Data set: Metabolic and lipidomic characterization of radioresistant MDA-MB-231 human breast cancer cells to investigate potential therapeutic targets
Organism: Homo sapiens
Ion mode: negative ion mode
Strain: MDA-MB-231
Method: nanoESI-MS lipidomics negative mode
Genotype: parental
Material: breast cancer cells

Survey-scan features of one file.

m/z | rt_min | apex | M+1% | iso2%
610.9 | 0.51 | 5.3e3 | - | -
863.8 | 0.51 | 4.7e3 | - | -
748.6 | 0.51 | 4.4e3 | - | -
559.7 | 0.51 | 3.8e3 | - | -
806.7 | 0.51 | 3.6e3 | - | -
597.4 | 0.51 | 3.1e3 | - | -
1064.8 | 0.51 | 2.6e3 | - | -
550.3 | 0.51 | 4.2e3 | - | -
632.3 | 0.51 | 3.8e3 | - | -
510.1 | 0.51 | 2.9e3 | - | -
569.4 | 0.51 | 2.7e3 | - | -
598.4 | 0.51 | 2.2e3 | - | -
608.9 | 0.51 | 5.8e3 | - | -
861.6 | 0.51 | 4.6e3 | - | -
844.5 | 0.51 | 3.0e3 | - | -
819.6 | 0.51 | 2.8e3 | - | -
802.5 | 0.51 | 2.5e3 | - | -
1042.4 | 0.51 | 2.4e3 | - | -
776.8 | 0.51 | 2.3e3 | - | -
596.4 | 0.51 | 5.3e3 | - | -
864.5 | 0.51 | 3.8e3 | - | -
784.4 | 0.51 | 3.0e3 | - | -
532.9 | 0.51 | 2.7e3 | - | -
635.0 | 0.51 | 2.7e3 | - | -
551.8 | 0.51 | 2.5e3 | - | -
836.6 | 0.51 | 4.1e3 | - | -
590.1 | 0.51 | 4.0e3 | - | -
540.2 | 0.51 | 3.3e3 | - | -
630.7 | 0.51 | 2.6e3 | - | -
807.4 | 0.52 | 5.6e3 | - | -
560.2 | 0.52 | 5.0e3 | - | -
790.4 | 0.52 | 4.5e3 | - | -
640.1 | 0.52 | 3.5e3 | - | -
886.2 | 0.52 | 3.3e3 | - | -
746.5 | 0.52 | 2.9e3 | - | -
596.9 | 0.52 | 2.9e3 | - | -
1068.2 | 0.52 | 2.9e3 | - | -
844.5 | 0.52 | 2.8e3 | - | -
783.4 | 0.52 | 2.7e3 | - | -
862.6 | 0.52 | 2.4e3 | - | -
